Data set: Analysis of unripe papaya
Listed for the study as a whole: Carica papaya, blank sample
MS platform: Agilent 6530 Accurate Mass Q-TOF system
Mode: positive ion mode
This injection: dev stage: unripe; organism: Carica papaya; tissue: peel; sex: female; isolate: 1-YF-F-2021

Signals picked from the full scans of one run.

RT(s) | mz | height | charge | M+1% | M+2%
416 | 172.972 | 1.6e3 | - | - | -
416 | 89.940 | 1.2e3 | - | - | -
417 | 131.931 | 1.6e3 | - | - | -
418 | 143.960 | 1.3e3 | - | - | -
418 | 186.960 | 2.3e3 | - | - | -
418 | 114.981 | 1.7e3 | - | - | -
419 | 156.971 | 1.4e3 | - | - | -
420 | 176.030 | 1.4e3 | - | - | -
421 | 116.979 | 1.5e3 | - | - | -
421 | 186.964 | 1.4e3 | - | - | -
422 | 176.026 | 1.8e3 | - | - | -
423 | 100.936 | 1.3e3 | - | - | -
423 | 142.965 | 1.6e3 | - | - | -
423 | 131.929 | 1.5e3 | - | - | -
424 | 122.053 | 2.7e3 | - | - | -
428 | 159.971 | 1.4e3 | - | - | -
428 | 156.970 | 1.2e3 | - | - | -
428 | 100.935 | 1.4e3 | - | - | -
429 | 114.980 | 1.4e3 | - | - | -
429 | 176.027 | 1.4e3 | - | - | -
429 | 249.995 | 2.3e3 | - | - | -
429 | 114.983 | 1.7e3 | - | - | -
429 | 139.968 | 1.4e3 | - | - | -
430 | 159.968 | 1.5e3 | - | - | -
430 | 186.962 | 1.7e3 | - | - | -
431 | 142.964 | 1.8e3 | - | - | -
431 | 100.937 | 1.3e3 | - | - | -
431 | 193.046 | 1.2e3 | - | - | -
431 | 124.962 | 1.3e3 | - | - | -
432 | 191.953 | 1.4e3 | - | - | -
432 | 172.973 | 1.8e3 | - | - | -
432 | 98.980 | 1.4e3 | - | - | -
433 | 182.983 | 3.0e3 | - | - | -
433 | 156.967 | 1.3e3 | - | - | -
434 | 159.969 | 1.2e3 | - | - | -
434 | 109.944 | 1.2e3 | - | - | -
435 | 98.980 | 1.7e3 | - | - | -
435 | 176.028 | 1.8e3 | - | - | -
435 | 77.502 | 1.2e3 | - | - | -
436 | 98.975 | 1.2e3 | - | - | -
436 | 191.957 | 1.5e3 | - | - | -
436 | 186.962 | 2.0e3 | - | - | -
436 | 142.963 | 2.0e3 | - | - | -
437 | 116.980 | 1.6e3 | - | - | -
437 | 186.958 | 2.2e3 | - | - | -
437 | 140.957 | 2.5e3 | - | - | -
437 | 149.044 | 2.2e3 | - | - | -
437 | 142.053 | 1.3e3 | - | - | -
438 | 133.067 | 1.7e3 | - | - | -
438 | 98.976 | 1.4e3 | - | - | -
439 | 694.136 | 1.2e3 | - | - | -
440 | 98.978 | 1.7e3 | - | - | -
440 | 186.962 | 1.8e3 | - | - | -
440 | 100.937 | 1.8e3 | - | - | -
440 | 176.028 | 1.5e3 | - | - | -
440 | 143.959 | 1.3e3 | - | - | -
441 | 182.982 | 3.0e3 | - | - | -
441 | 140.956 | 2.5e3 | - | - | -
441 | 139.964 | 1.5e3 | - | - | -
442 | 172.972 | 1.5e3 | - | - | -
442 | 191.954 | 1.8e3 | - | - | -
443 | 159.968 | 1.7e3 | - | - | -
443 | 116.979 | 1.7e3 | - | - | -
443 | 142.961 | 1.9e3 | - | - | -
444 | 143.962 | 1.3e3 | - | - | -
445 | 186.961 | 1.9e3 | - | - | -
446 | 172.975 | 1.4e3 | - | - | -
446 | 77.502 | 1.3e3 | - | - | -
447 | 186.964 | 1.7e3 | - | - | -
447 | 100.932 | 1.3e3 | - | - | -
448 | 98.980 | 1.4e3 | - | - | -
448 | 172.971 | 1.6e3 | - | - | -
449 | 137.963 | 1.3e3 | - | - | -
449 | 98.975 | 1.3e3 | - | - | -
449 | 199.998 | 1.7e3 | - | - | -
449 | 159.967 | 1.3e3 | - | - | -
450 | 112.958 | 2.2e3 | - | - | -
450 | 116.977 | 1.4e3 | - | - | -
451 | 98.978 | 1.5e3 | - | - | -
451 | 131.930 | 1.7e3 | - | - | -
451 | 121.138 | 1.8e3 | - | - | -
451 | 176.028 | 1.5e3 | - | - | -
452 | 182.980 | 3.0e3 | - | - | -
452 | 133.067 | 1.6e3 | - | - | -
452 | 130.005 | 1.2e3 | - | - | -
452 | 117.935 | 2.2e3 | - | - | -
452 | 159.971 | 1.2e3 | - | - | -
452 | 111.984 | 1.8e3 | - | - | -
453 | 149.047 | 1.7e3 | - | - | -
454 | 100.933 | 1.4e3 | - | - | -
454 | 98.980 | 1.3e3 | - | - | -
454 | 191.956 | 1.3e3 | - | - | -
455 | 109.944 | 1.3e3 | - | - | -
455 | 143.958 | 1.3e3 | - | - | -
456 | 140.958 | 2.2e3 | - | - | -
456 | 220.118 | 2.6e3 | - | - | -
457 | 172.972 | 1.5e3 | - | - | -
457 | 249.996 | 2.2e3 | - | - | -
457 | 175.017 | 1.5e3 | - | - | -
458 | 176.026 | 1.5e3 | - | - | -
459 | 98.977 | 1.4e3 | - | - | -
460 | 134.060 | 2.3e3 | - | - | -
460 | 133.068 | 1.8e3 | - | - | -
460 | 149.045 | 2.2e3 | - | - | -
460 | 959.965 | 2.0e3 | - | - | -
460 | 191.956 | 1.5e3 | - | - | -
461 | 140.956 | 2.0e3 | - | - | -
461 | 142.053 | 1.3e3 | - | - | -
461 | 124.962 | 1.3e3 | - | - | -
462 | 116.978 | 1.5e3 | - | - | -
463 | 156.972 | 1.5e3 | - | - | -
463 | 100.933 | 1.3e3 | - | - | -
464 | 191.954 | 1.6e3 | - | - | -
464 | 114.980 | 1.6e3 | - | - | -
464 | 159.968 | 1.4e3 | - | - | -
465 | 116.980 | 1.4e3 | - | - | -
465 | 191.957 | 1.4e3 | - | - | -
466 | 139.965 | 1.7e3 | - | - | -
466 | 143.958 | 1.3e3 | - | - | -
466 | 102.013 | 1.4e3 | - | - | -
467 | 172.975 | 1.6e3 | - | - | -
467 | 98.975 | 1.3e3 | - | - | -
468 | 204.983 | 1.4e3 | - | - | -
468 | 182.982 | 3.0e3 | - | - | -
469 | 139.968 | 1.5e3 | - | - | -
470 | 176.028 | 1.6e3 | - | - | -
470 | 124.964 | 1.4e3 | - | - | -
471 | 102.013 | 1.3e3 | - | - | -
471 | 98.979 | 1.4e3 | - | - | -
472 | 70.957 | 1.2e3 | - | - | -
472 | 140.956 | 2.4e3 | - | - | -
472 | 139.964 | 1.6e3 | - | - | -
472 | 142.962 | 2.3e3 | - | - | -
473 | 143.034 | 1.3e3 | - | - | -
473 | 191.954 | 1.6e3 | - | - | -
474 | 139.966 | 1.5e3 | - | - | -
474 | 116.053 | 1.3e3 | - | - | -
474 | 186.958 | 1.8e3 | - | - | -
475 | 116.980 | 1.4e3 | - | - | -
475 | 249.995 | 2.2e3 | - | - | -
476 | 131.930 | 1.8e3 | - | - | -
477 | 176.029 | 1.7e3 | - | - | -
477 | 129.969 | 1.3e3 | - | - | -
477 | 175.016 | 1.4e3 | - | - | -
477 | 186.958 | 1.8e3 | - | - | -
478 | 100.934 | 1.5e3 | - | - | -
478 | 172.973 | 1.5e3 | - | - | -
478 | 143.034 | 1.3e3 | - | - | -
480 | 98.979 | 1.7e3 | - | - | -
480 | 176.026 | 1.5e3 | - | - | -
480 | 139.967 | 1.7e3 | - | - | -
480 | 159.968 | 1.5e3 | - | - | -
480 | 175.019 | 1.5e3 | - | - | -
481 | 694.141 | 1.6e3 | - | - | -
482 | 156.971 | 1.3e3 | - | - | -
483 | 139.965 | 2.0e3 | - | - | -
483 | 149.044 | 2.8e3 | - | - | -
484 | 959.964 | 2.2e3 | - | - | -
484 | 186.959 | 1.7e3 | - | - | -
484 | 143.960 | 1.5e3 | - | - | -
484 | 98.975 | 1.4e3 | - | - | -
485 | 116.979 | 1.5e3 | - | - | -
486 | 100.934 | 1.4e3 | - | - | -
487 | 186.959 | 1.7e3 | - | - | -
487 | 139.967 | 2.0e3 | - | - | -
487 | 142.963 | 2.2e3 | - | - | -
488 | 98.978 | 1.4e3 | - | - | -
489 | 172.974 | 1.6e3 | - | - | -
489 | 191.956 | 1.4e3 | - | - | -
489 | 130.925 | 1.2e3 | - | - | -
490 | 100.934 | 1.5e3 | - | - | -
490 | 156.971 | 1.3e3 | - | - | -
491 | 217.954 | 1.2e3 | - | - | -
491 | 175.017 | 1.6e3 | - | - | -
492 | 172.970 | 1.3e3 | - | - | -
493 | 186.963 | 1.4e3 | - | - | -
494 | 142.960 | 1.8e3 | - | - | -
494 | 186.961 | 1.8e3 | - | - | -
495 | 154.966 | 1.4e3 | - | - | -
495 | 139.964 | 1.8e3 | - | - | -
495 | 176.928 | 2.6e3 | - | - | -
495 | 102.013 | 1.5e3 | - | - | -
495 | 98.977 | 1.3e3 | - | - | -
495 | 130.926 | 1.3e3 | - | - | -
496 | 140.956 | 2.5e3 | - | - | -
497 | 112.958 | 2.0e3 | - | - | -
498 | 99.968 | 1.3e3 | - | - | -
498 | 98.972 | 1.3e3 | - | - | -
499 | 142.962 | 2.1e3 | - | - | -
499 | 191.954 | 1.6e3 | - | - | -
500 | 176.028 | 1.3e3 | - | - | -
500 | 131.930 | 1.6e3 | - | - | -
501 | 200.000 | 2.3e3 | - | - | -
501 | 98.976 | 1.4e3 | - | - | -
503 | 694.136 | 1.2e3 | - | - | -
505 | 130.925 | 1.4e3 | - | - | -
505 | 186.960 | 1.7e3 | - | - | -
505 | 172.970 | 1.5e3 | - | - | -
505 | 142.962 | 2.3e3 | - | - | -
505 | 175.016 | 1.4e3 | - | - | -
506 | 154.967 | 1.3e3 | - | - | -
506 | 70.958 | 1.5e3 | - | - | -
507 | 959.965 | 2.0e3 | - | - | -
507 | 143.959 | 1.6e3 | - | - | -
507 | 176.027 | 1.5e3 | - | - | -
507 | 116.980 | 1.5e3 | - | - | -
507 | 156.971 | 1.3e3 | - | - | -
509 | 159.971 | 1.6e3 | - | - | -
509 | 100.935 | 1.5e3 | - | - | -
510 | 172.973 | 1.9e3 | - | - | -
511 | 186.959 | 2.0e3 | - | - | -
511 | 204.986 | 1.4e3 | - | - | -
512 | 191.952 | 1.5e3 | - | - | -
512 | 112.957 | 2.1e3 | - | - | -
513 | 159.969 | 1.6e3 | - | - | -
513 | 175.014 | 1.3e3 | - | - | -
514 | 112.960 | 1.6e3 | - | - | -
514 | 143.033 | 1.3e3 | - | - | -
515 | 98.980 | 1.3e3 | - | - | -
515 | 191.955 | 1.6e3 | - | - | -
516 | 116.981 | 1.5e3 | - | - | -
517 | 159.968 | 1.6e3 | - | - | -
517 | 249.995 | 2.4e3 | - | - | -
518 | 98.976 | 1.3e3 | - | - | -
518 | 176.930 | 2.8e3 | - | - | -
518 | 142.963 | 2.1e3 | - | - | -
518 | 186.961 | 1.9e3 | - | - | -
519 | 143.036 | 1.4e3 | - | - | -
520 | 131.930 | 1.5e3 | - | - | -
520 | 175.016 | 1.3e3 | - | - | -
523 | 142.961 | 1.5e3 | - | - | -
523 | 191.955 | 1.8e3 | - | - | -
523 | 176.026 | 1.9e3 | - | - | -
524 | 98.978 | 1.7e3 | - | - | -
524 | 186.966 | 1.5e3 | - | - | -
525 | 142.965 | 1.8e3 | - | - | -
526 | 114.982 | 2.0e3 | - | - | -
526 | 172.974 | 1.7e3 | - | - | -
527 | 139.966 | 1.9e3 | - | - | -
528 | 199.999 | 2.3e3 | - | - | -
528 | 142.962 | 2.2e3 | - | - | -
528 | 176.029 | 1.8e3 | - | - | -
528 | 116.053 | 1.4e3 | - | - | -
528 | 159.966 | 1.3e3 | - | - | -
528 | 159.969 | 1.5e3 | - | - | -
528 | 959.964 | 2.2e3 | - | - | -
529 | 156.970 | 1.3e3 | - | - | -
529 | 191.956 | 1.8e3 | - | - | -
529 | 98.978 | 1.4e3 | - | - | -
530 | 116.978 | 1.6e3 | - | - | -
530 | 176.026 | 1.8e3 | - | - | -
533 | 186.960 | 1.7e3 | - | - | -
533 | 100.937 | 1.4e3 | - | - | -
534 | 156.968 | 1.2e3 | - | - | -
534 | 98.977 | 1.2e3 | - | - | -
536 | 100.933 | 1.5e3 | - | - | -
536 | 159.966 | 1.4e3 | - | - | -
536 | 186.964 | 1.4e3 | - | - | -
539 | 98.975 | 1.3e3 | - | - | -
540 | 200.000 | 2.2e3 | - | - | -
540 | 100.933 | 1.6e3 | - | - | -
540 | 130.926 | 1.4e3 | - | - | -
541 | 116.979 | 1.3e3 | - | - | -
541 | 121.139 | 1.8e3 | - | - | -
541 | 172.972 | 1.6e3 | - | - | -
542 | 694.140 | 1.3e3 | - | - | -
542 | 176.028 | 1.5e3 | - | - | -
542 | 89.940 | 1.3e3 | - | - | -
542 | 137.963 | 1.2e3 | - | - | -
543 | 191.952 | 1.4e3 | - | - | -
544 | 156.971 | 1.7e3 | - | - | -
544 | 176.932 | 3.1e3 | - | - | -
544 | 109.944 | 1.4e3 | - | - | -
544 | 186.965 | 1.6e3 | - | - | -
545 | 172.974 | 1.4e3 | - | - | -
546 | 186.963 | 1.9e3 | - | - | -
547 | 191.954 | 1.9e3 | - | - | -
547 | 176.930 | 3.0e3 | - | - | -
547 | 98.979 | 1.5e3 | - | - | -
547 | 159.969 | 1.3e3 | - | - | -
548 | 175.017 | 1.5e3 | - | - | -
550 | 116.053 | 1.3e3 | - | - | -
550 | 112.958 | 2.0e3 | - | - | -
550 | 172.972 | 1.6e3 | - | - | -
550 | 186.959 | 2.0e3 | - | - | -
552 | 121.138 | 1.7e3 | - | - | -
552 | 140.956 | 2.6e3 | - | - | -
552 | 116.981 | 1.3e3 | - | - | -
554 | 139.967 | 1.6e3 | - | - | -
555 | 98.976 | 1.2e3 | - | - | -
556 | 100.935 | 1.9e3 | - | - | -
556 | 186.961 | 1.9e3 | - | - | -
558 | 959.965 | 2.0e3 | - | - | -
559 | 139.966 | 1.9e3 | - | - | -
560 | 176.028 | 1.7e3 | - | - | -
560 | 143.034 | 1.3e3 | - | - | -
561 | 172.975 | 1.6e3 | - | - | -
562 | 131.930 | 2.0e3 | - | - | -
563 | 249.995 | 2.4e3 | - | - | -
563 | 126.968 | 1.3e3 | - | - | -
563 | 142.963 | 2.0e3 | - | - | -
563 | 154.967 | 1.6e3 | - | - | -
567 | 116.979 | 1.6e3 | - | - | -
568 | 100.933 | 1.4e3 | - | - | -
569 | 99.926 | 1.3e3 | - | - | -
570 | 186.962 | 1.8e3 | - | - | -
570 | 100.931 | 1.4e3 | - | - | -
571 | 172.971 | 1.4e3 | - | - | -
571 | 143.033 | 1.2e3 | - | - | -
572 | 139.965 | 1.7e3 | - | - | -
572 | 154.967 | 1.5e3 | - | - | -
572 | 142.052 | 1.3e3 | - | - | -
572 | 116.053 | 1.3e3 | - | - | -
573 | 140.954 | 2.7e3 | - | - | -
573 | 143.959 | 1.7e3 | - | - | -
573 | 159.969 | 1.6e3 | - | - | -
573 | 156.971 | 1.3e3 | - | - | -
573 | 959.963 | 2.3e3 | - | - | -
573 | 112.957 | 2.2e3 | - | - | -
573 | 100.935 | 1.5e3 | - | - | -
574 | 142.962 | 1.9e3 | - | - | -
574 | 114.982 | 2.0e3 | - | - | -
575 | 175.016 | 1.3e3 | - | - | -
576 | 70.958 | 1.4e3 | - | - | -
577 | 189.966 | 1.2e3 | - | - | -
577 | 186.962 | 2.0e3 | - | - | -
577 | 139.963 | 1.7e3 | - | - | -
577 | 98.980 | 1.4e3 | - | - | -
577 | 116.983 | 1.3e3 | - | - | -
578 | 116.979 | 1.5e3 | - | - | -
579 | 172.975 | 1.4e3 | - | - | -
579 | 189.967 | 1.2e3 | - | - | -
580 | 100.935 | 1.2e3 | - | - | -
581 | 111.984 | 1.5e3 | - | - | -
581 | 98.976 | 1.5e3 | - | - | -
583 | 140.955 | 2.6e3 | - | - | -
583 | 204.984 | 1.7e3 | - | - | -
583 | 143.033 | 1.2e3 | - | - | -
584 | 70.958 | 1.2e3 | - | - | -
584 | 143.960 | 1.8e3 | - | - | -
584 | 100.932 | 1.5e3 | - | - | -
585 | 99.968 | 1.5e3 | - | - | -
586 | 176.027 | 1.6e3 | - | - | -
586 | 186.960 | 1.6e3 | - | - | -
586 | 172.974 | 1.5e3 | - | - | -
587 | 131.929 | 1.3e3 | - | - | -
587 | 98.978 | 1.7e3 | - | - | -
587 | 100.935 | 1.5e3 | - | - | -
588 | 116.981 | 1.2e3 | - | - | -
588 | 157.966 | 2.9e3 | - | - | -
588 | 102.013 | 1.4e3 | - | - | -
590 | 99.927 | 1.4e3 | - | - | -
590 | 142.962 | 2.7e3 | - | - | -
590 | 186.963 | 1.8e3 | - | - | -
590 | 116.978 | 1.3e3 | - | - | -
591 | 140.955 | 2.7e3 | - | - | -
591 | 111.983 | 1.2e3 | - | - | -
594 | 117.935 | 2.2e3 | - | - | -
594 | 140.957 | 2.5e3 | - | - | -
594 | 204.985 | 1.3e3 | - | - | -
595 | 142.053 | 1.4e3 | - | - | -
595 | 116.052 | 1.3e3 | - | - | -
595 | 139.965 | 2.1e3 | - | - | -
596 | 172.972 | 1.6e3 | - | - | -
596 | 200.000 | 2.6e3 | - | - | -
596 | 186.963 | 1.7e3 | - | - | -
596 | 130.926 | 1.3e3 | - | - | -
596 | 126.966 | 1.3e3 | - | - | -
596 | 121.139 | 1.7e3 | - | - | -
597 | 249.995 | 2.9e3 | - | - | -
597 | 142.962 | 2.3e3 | - | - | -
597 | 191.957 | 1.9e3 | - | - | -
597 | 159.969 | 1.4e3 | - | - | -
597 | 959.963 | 2.1e3 | - | - | -
598 | 186.961 | 1.8e3 | - | - | -
598 | 129.969 | 1.4e3 | - | - | -
598 | 98.972 | 1.4e3 | - | - | -
598 | 191.954 | 1.9e3 | - | - | -
599 | 130.925 | 1.4e3 | - | - | -
600 | 176.025 | 1.4e3 | - | - | -
601 | 116.979 | 1.6e3 | - | - | -
601 | 100.936 | 1.5e3 | - | - | -
602 | 111.984 | 1.3e3 | - | - | -
602 | 204.985 | 1.3e3 | - | - | -
603 | 186.963 | 1.6e3 | - | - | -
603 | 98.977 | 1.5e3 | - | - | -
605 | 100.933 | 1.5e3 | - | - | -
605 | 172.972 | 1.5e3 | - | - | -
606 | 154.967 | 1.5e3 | - | - | -
607 | 142.053 | 1.3e3 | - | - | -
608 | 156.971 | 1.2e3 | - | - | -
609 | 143.034 | 1.3e3 | - | - | -
610 | 172.974 | 1.3e3 | - | - | -
610 | 175.016 | 1.3e3 | - | - | -
611 | 100.936 | 1.5e3 | - | - | -
611 | 122.053 | 3.0e3 | - | - | -
612 | 172.970 | 1.2e3 | - | - | -
612 | 176.029 | 1.6e3 | - | - | -
612 | 189.964 | 1.5e3 | - | - | -
613 | 159.968 | 1.5e3 | - | - | -
